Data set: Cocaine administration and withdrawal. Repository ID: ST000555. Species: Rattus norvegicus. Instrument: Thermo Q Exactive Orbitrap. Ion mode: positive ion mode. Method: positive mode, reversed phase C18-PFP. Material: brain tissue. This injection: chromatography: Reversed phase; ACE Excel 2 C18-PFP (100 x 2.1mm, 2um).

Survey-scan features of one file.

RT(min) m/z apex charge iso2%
3.00 596.1 2.4e6 - -
3.00 214.1 2.3e5 1 -
3.00 786.4 2.0e5 1 -
3.00 590.2 3.2e5 - -
3.00 729.1 2.2e5 - -
3.01 679.0 3.0e5 - -
3.01 558.2 2.7e5 1 -
3.01 595.3 2.4e5 - -
3.01 744.2 1.7e5 1 -
3.01 728.8 1.4e5 - -
3.02 543.7 2.2e5 1 -
3.02 679.4 6.3e5 - -
3.02 754.4 5.3e5 1 -
3.02 603.7 3.4e5 - -
3.02 743.6 2.3e5 - -
3.03 959.0 2.2e5 - -
3.03 770.4 1.8e5 - -
3.03 713.3 1.4e5 - -
3.04 639.9 2.0e5 - -
3.04 639.7 2.7e5 - -
3.04 714.0 2.5e5 - -
3.04 641.6 1.4e5 1 -
3.05 771.0 2.2e6 - -
3.05 617.0 4.7e5 - -
3.06 589.1 2.4e5 - -
3.07 736.3 4.4e5 1 -
3.07 476.3 3.5e5 1 6
3.07 980.8 1.5e5 1 -
3.07 616.7 1.5e5 - -
3.08 760.7 1.4e5 - -
3.09 761.5 1.1e6 - -
3.09 813.4 7.4e5 - -
3.09 609.4 5.7e5 1 -
3.09 650.9 1.9e5 1 17
3.09 160.2 3.0e5 1 -
3.09 376.1 2.7e5 1 -
3.10 139.2 5.9e5 1 -
3.10 732.6 3.9e5 1 4
3.10 586.3 1.8e5 - -
3.11 234.1 2.5e6 1 2
3.11 217.2 1.5e6 1 2
3.11 267.1 3.5e5 1 8
3.11 449.6 2.1e5 1 -
3.11 239.1 1.7e5 1 -
3.11 810.8 1.6e5 - -
3.12 662.6 3.3e5 1 -
3.12 811.3 1.3e5 - -
3.13 758.0 1.0e6 - -
3.13 606.6 4.6e5 - -
3.13 795.9 1.3e5 - -
3.14 716.1 1.7e5 1 -
3.14 751.9 1.4e5 - -
3.15 757.5 1.9e5 - -
3.15 894.9 1.5e5 - -
3.16 720.1 1.5e5 1 -
3.18 520.3 3.4e5 1 7
3.19 721.9 3.5e5 1 -
3.19 901.7 2.1e5 1 -
3.19 236.1 1.5e5 1 -
3.21 898.3 2.6e5 1 6
3.22 898.6 3.9e5 - -
3.22 719.1 3.5e5 - -
3.27 740.9 1.4e5 - -
3.28 564.3 2.8e5 1 5
3.30 96.1 2.8e5 - -
3.31 151.2 1.6e6 1 3
3.31 150.2 1.7e5 - -
3.37 608.4 1.6e5 1 10
3.37 760.1 1.6e5 1 -
3.38 817.2 1.9e5 1 -
3.41 470.0 5.3e5 1 4
3.41 453.4 3.4e5 1 7
3.41 475.4 1.5e5 1 9
3.44 594.1 1.4e5 - -
3.45 199.0 2.3e6 1 -
3.45 182.2 2.2e6 1 -
3.45 203.1 7.3e5 - -
3.45 204.1 2.4e5 - -
3.45 596.0 2.1e5 - -
3.45 359.9 2.0e5 - -
3.45 597.9 1.8e5 1 -
3.45 383.9 1.5e5 1 9
3.46 181.2 8.0e6 - -
3.46 198.1 6.9e6 - -
3.46 197.5 2.3e6 - -
3.46 180.3 1.4e6 - -
3.46 360.7 8.7e5 1 10
3.46 377.5 7.8e5 1 9
3.46 135.2 3.9e5 - -
3.46 595.0 3.1e5 - -
3.46 382.9 3.1e5 - -
3.46 593.9 2.1e5 - -
3.46 448.9 1.5e5 - -
3.47 596.9 2.4e5 - -
3.47 250.1 1.5e5 - -
3.47 737.8 1.4e5 - -
3.52 357.3 2.7e5 - -
3.56 764.7 2.5e5 1 -
3.59 828.5 3.4e5 - -
3.59 379.3 2.3e5 1 -
3.59 690.9 1.6e5 1 -
3.60 828.9 5.2e5 - -
3.61 861.2 2.6e5 - -
3.65 401.3 2.9e5 - -
3.65 392.8 1.3e5 - -
3.66 280.3 2.2e5 1 14
3.66 836.6 1.6e5 1 9
3.69 151.2 1.3e6 1 -
3.69 167.0 4.6e5 - -
3.69 300.0 3.0e5 1 -
3.69 168.1 1.6e5 - -
3.69 150.2 5.6e6 - -
3.69 299.0 6.8e5 - -
3.69 181.9 6.1e5 - -
3.69 183.0 1.7e5 - -
3.69 172.1 1.6e5 - -
3.69 166.4 1.4e5 - -
3.71 149.3 4.0e5 - -
3.71 423.3 2.6e5 1 -
3.73 180.1 5.8e5 - -
3.73 163.2 1.9e5 - -
3.74 901.1 2.4e5 - -
3.76 445.3 3.0e5 - -
3.77 95.6 1.5e5 - -
3.78 171.2 2.1e6 1 -
3.78 243.1 2.9e5 1 6
3.78 341.0 1.9e5 1 7
3.80 930.1 3.8e5 1 -
3.81 467.4 2.7e5 - -
3.85 320.0 3.5e5 1 14
3.85 318.1 2.4e5 - -
3.85 303.2 1.4e5 1 -
3.85 319.0 6.9e5 - -
3.85 301.2 4.9e5 - -
3.85 603.9 4.4e5 1 21
3.85 603.0 4.4e5 - -
3.85 302.2 3.7e5 - -
3.85 602.0 2.0e5 - -
3.86 300.3 1.5e5 - -
3.87 489.4 2.4e5 - -
3.89 147.0 1.7e5 - -
3.90 511.4 3.3e5 1 -
3.91 212.0 2.5e5 - -
3.94 533.5 2.7e5 1 -
3.94 220.0 1.6e5 1 -
3.98 366.3 9.7e5 1 4
3.98 555.5 2.8e5 1 13
3.99 96.8 2.0e6 - -
4.00 768.2 1.5e5 - -
4.01 768.6 1.6e5 - -
4.02 577.5 2.5e5 - -
4.05 599.5 1.9e5 1 -
4.06 195.9 3.0e5 - -
4.07 195.2 2.2e5 - -
4.08 212.1 4.0e5 - -
4.08 139.2 3.1e5 1 -
4.08 621.4 1.7e5 - -
4.08 213.0 1.6e5 1 -
4.10 96.0 2.7e5 - -
4.11 435.1 1.5e5 1 9
4.12 643.6 1.7e5 1 12
4.13 426.4 1.4e5 1 -
4.15 449.8 1.6e5 - -
4.18 464.5 1.9e5 1 -
4.18 928.0 1.5e5 - -
4.19 933.4 1.5e5 1 27
4.20 479.1 1.6e5 - -
4.22 493.9 2.2e5 - -
4.25 508.6 2.4e5 - -
4.26 523.4 1.4e5 1 -
4.27 972.2 4.4e5 1 -
4.27 181.2 3.3e5 - -
4.27 966.9 2.6e5 1 -
4.27 523.2 2.2e5 - -
4.27 966.1 1.8e5 - -
4.27 198.1 1.7e5 - -
4.28 966.4 3.8e5 - -
4.28 977.6 3.5e5 - -
4.30 538.0 2.4e5 1 -
4.30 95.7 1.9e5 - -
4.31 553.0 1.4e5 - -
4.32 552.4 1.7e5 - -
4.33 567.3 1.8e5 - -
4.35 582.0 1.9e5 - -
4.37 596.7 1.9e5 - -
4.37 920.1 1.8e5 1 -
4.37 908.7 1.5e5 - -
4.38 920.3 2.2e5 1 -
4.38 909.2 2.0e5 1 9
4.38 915.1 1.5e5 1 26
4.41 102.2 3.9e5 - -
4.42 971.0 1.4e5 1 -
4.42 989.1 1.4e5 - -
4.47 242.0 1.6e6 1 6
4.47 225.2 7.0e5 - -
4.47 256.0 2.0e5 - -
4.47 256.8 1.9e5 1 -
4.47 865.5 1.3e5 1 -
4.48 96.0 2.2e5 - -
4.48 798.1 2.1e5 1 12
